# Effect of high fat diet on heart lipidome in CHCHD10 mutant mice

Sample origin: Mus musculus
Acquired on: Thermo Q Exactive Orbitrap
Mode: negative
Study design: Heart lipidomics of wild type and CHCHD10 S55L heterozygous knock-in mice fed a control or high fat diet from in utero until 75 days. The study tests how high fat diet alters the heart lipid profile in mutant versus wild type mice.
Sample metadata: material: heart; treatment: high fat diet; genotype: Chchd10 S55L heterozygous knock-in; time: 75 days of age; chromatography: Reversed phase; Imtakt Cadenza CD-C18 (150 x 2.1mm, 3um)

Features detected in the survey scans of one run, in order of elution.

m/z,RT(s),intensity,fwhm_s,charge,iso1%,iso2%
224.9092,6,3.2e5,5,-,-,-
241.8994,6,2.3e5,5,-,-,-
207.9189,6,1.0e5,5,-,-,-
482.7909,6,7.6e4,20,-,-,-
334.8642,6,5.5e4,18,-,-,-
480.7754,6,5.4e4,6,-,-,-
229.9164,6,5.2e4,5,-,-,-
206.9744,6,5.2e4,10,-,-,-
834.5315,7,2.0e5,5,1,46,-
836.5452,7,8.9e4,4,1,35,-
346.0565,7,7.5e4,6,-,-,-
810.5318,7,6.5e4,5,-,-,-
885.5520,7,5.6e4,5,1,47,-
231.9320,8,4.1e5,6,-,-,-
494.7908,8,1.3e5,5,-,-,-
362.8761,8,1.3e5,8,1,25,-
390.8711,8,1.0e5,6,1,21,-
252.9168,8,8.2e4,5,-,-,-
266.9688,8,8.1e4,5,-,-,-
349.8681,8,6.6e4,10,-,-,-
354.0621,8,5.7e4,6,-,-,-
673.7065,8,5.4e4,4,1,29,-
249.9786,10,4.2e5,6,1,5,-
235.9265,10,3.7e5,6,-,-,-
465.7875,10,1.2e5,5,-,-,-
348.8599,10,9.6e4,5,-,-,-
496.7911,10,7.9e4,5,-,-,-
225.8977,10,7.3e4,6,-,-,-
239.9498,10,6.1e4,6,-,-,-
511.7947,10,5.2e4,4,1,24,-
568.7212,10,4.9e4,5,1,21,49
486.7890,11,5.4e4,14,1,21,77
338.8594,12,1.1e5,24,-,-,-
232.7642,14,1.3e5,11,-,-,-
234.7618,14,9.6e4,10,-,-,-
230.7666,14,7.1e4,11,-,-,-
484.7902,15,7.7e4,19,-,-,-
336.8593,16,2.4e5,16,-,-,-
224.9091,16,1.4e5,18,-,-,-
307.8565,16,1.2e5,15,-,-,-
466.8172,16,9.4e4,23,1,16,60
353.8493,16,6.9e4,11,1,15,60
207.9188,16,6.5e4,20,-,-,-
335.8624,16,5.1e4,18,-,-,-
320.8868,17,1.2e5,45,-,-,-
241.8994,17,6.9e4,23,-,-,-
326.8305,17,5.7e4,16,1,15,38
214.8804,21,8.2e4,38,-,-,-
304.9147,61,8.7e4,88,-,-,-
696.0458,107,7.1e4,5,-,-,-
712.0118,107,5.9e4,6,-,-,-
727.9833,107,5.2e4,6,-,-,-
706.0014,107,5.1e4,6,-,-,-
628.0574,108,3.7e5,6,1,19,5
690.0284,108,1.0e5,6,1,23,-
806.1341,108,8.4e4,6,1,35,-
658.9874,108,6.0e4,6,1,41,-
325.1848,109,1.5e5,104,1,19,-
339.2004,109,9.6e4,47,1,23,-
629.1357,109,8.8e4,6,-,-,-
507.0840,109,6.8e4,8,-,-,-
448.9655,109,6.6e4,5,-,-,-
297.1534,109,6.3e4,106,-,-,-
248.9220,109,5.9e4,5,-,-,-
555.0880,109,5.6e4,7,-,-,-
686.1424,109,5.1e4,6,-,-,-
914.3014,109,4.9e4,5,-,-,-
533.1061,110,5.7e5,7,1,18,2
565.0485,110,5.5e5,7,1,17,-
362.0511,110,5.5e5,7,1,11,-
694.1030,110,5.0e5,5,-,-,-
336.0164,110,4.6e5,6,-,-,-
325.0148,110,4.5e5,5,-,-,-
553.1287,110,4.0e5,5,1,14,-
560.0808,110,3.9e5,6,1,12,-
613.1405,110,3.1e5,6,1,19,-
542.0703,110,2.9e5,6,-,-,-
231.9318,110,2.8e5,6,-,-,-
239.0345,110,2.7e5,6,-,-,-
586.0965,110,2.6e5,6,1,9,-
353.0483,110,2.6e5,5,-,-,-
536.1148,110,2.4e5,5,-,-,-
445.0535,110,2.3e5,6,-,-,-
272.0450,110,2.3e5,4,-,-,-
430.9925,110,1.7e5,4,-,-,-
665.2153,110,1.6e5,5,-,-,-
405.0740,110,1.2e5,5,-,-,-
290.1725,110,1.1e5,6,-,-,-
369.0430,110,1.0e5,5,-,-,-
827.2688,110,9.8e4,6,-,-,-
428.0271,110,9.7e4,6,-,-,-
446.9650,110,9.3e4,4,-,-,-
1165.9906,110,9.0e4,110,-,-,-
539.1125,110,8.7e4,4,-,-,-
258.0385,110,7.9e4,5,-,-,-
343.0914,110,7.0e4,5,-,-,-
390.8711,110,6.7e4,5,-,-,-
752.2478,110,6.6e4,5,-,-,-
600.1126,110,6.6e4,6,-,-,-
662.1026,110,5.8e4,7,-,-,-
